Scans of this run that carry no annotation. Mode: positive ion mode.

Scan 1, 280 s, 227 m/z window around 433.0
mass/charge  INTENSITY
=========================
55.055       0.77
59.061       0.86
83.057       0.14
100.116      0.36
210.149      1.00
227.176      0.16
228.160      0.45
337.213      0.37
355.223      0.21
395.216      0.58

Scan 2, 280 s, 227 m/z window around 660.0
mass/charge  INTENSITY
=========================
59.061       0.28
83.093       0.14
100.116      0.55
111.044      0.23
136.062      0.15
164.921      0.19
182.154      0.63
599.402      1.00
600.405      0.39
621.385      0.31

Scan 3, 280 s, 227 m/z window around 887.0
mass/charge  INTENSITY
=========================
80.955       0.42
85.035       0.33
91.063       0.31
96.925       0.32
112.896      1.00
114.893      0.35
136.062      0.29
145.050      0.28
152.057      0.45
164.921      0.70

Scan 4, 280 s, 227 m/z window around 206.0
mass/charge  INTENSITY
=========================
55.018       0.16
55.055       0.39
59.061       0.33
71.049       0.14
83.057       0.17
89.066       0.14
95.054       0.17
98.979       0.17
100.116      1.00
111.044      0.16

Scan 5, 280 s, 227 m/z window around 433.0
mass/charge  INTENSITY
=========================
55.055       0.86
59.061       0.85
83.057       0.14
100.116      0.34
210.149      1.00
227.176      0.15
228.160      0.47
337.213      0.34
355.223      0.20
395.216      0.55

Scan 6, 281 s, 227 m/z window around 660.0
mass/charge  INTENSITY
=========================
55.055       0.15
59.061       0.26
100.116      0.53
111.044      0.21
136.062      0.16
164.921      0.15
182.154      0.56
599.402      1.00
600.405      0.37
621.384      0.29

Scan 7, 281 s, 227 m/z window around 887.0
mass/charge  INTENSITY
=========================
80.955       0.36
85.035       0.32
88.984       0.31
91.063       0.39
96.925       0.40
112.896      1.00
114.893      0.30
142.939      0.30
152.057      0.35
164.921      0.82

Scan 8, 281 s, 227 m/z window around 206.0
mass/charge  INTENSITY
=========================
55.018       0.15
55.055       0.40
59.061       0.36
82.073       0.14
83.057       0.16
85.035       0.12
95.054       0.19
98.979       0.16
100.116      1.00
111.044      0.14

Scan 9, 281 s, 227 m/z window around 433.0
mass/charge  INTENSITY
=========================
55.055       0.69
59.061       0.75
100.116      0.30
210.149      1.00
211.153      0.12
227.176      0.14
228.160      0.47
337.213      0.38
355.223      0.23
395.216      0.59

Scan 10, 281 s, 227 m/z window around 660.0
mass/charge  INTENSITY
=========================
59.061       0.26
83.093       0.16
100.116      0.53
111.044      0.21
136.062      0.15
164.921      0.20
182.154      0.69
599.402      1.00
600.405      0.38
621.384      0.30

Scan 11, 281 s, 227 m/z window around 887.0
mass/charge  INTENSITY
=========================
85.035       0.32
88.984       0.34
96.925       0.34
112.896      1.00
114.893      0.35
136.062      0.32
145.050      0.29
152.057      0.33
164.921      0.65
180.895      0.31

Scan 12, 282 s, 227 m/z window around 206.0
mass/charge  INTENSITY
=========================
55.018       0.14
55.055       0.34
59.061       0.33
71.049       0.12
83.057       0.13
89.066       0.12
95.054       0.16
98.979       0.14
100.116      1.00
111.044      0.15

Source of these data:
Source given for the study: Air samples (PM2.5)
Mass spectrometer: Q Exactive HF-X
Study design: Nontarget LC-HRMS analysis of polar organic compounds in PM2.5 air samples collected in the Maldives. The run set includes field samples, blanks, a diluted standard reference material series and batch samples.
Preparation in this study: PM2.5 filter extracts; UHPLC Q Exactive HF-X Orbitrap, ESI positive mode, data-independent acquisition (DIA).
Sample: setting: ambient air, Maldives; method: Q Exactive HF-X Orbitrap, ESI positive, DIA; material: PM2.5 air sample
Data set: MCOH LC-Orbitrap HRMS ESI+ POC Dataset
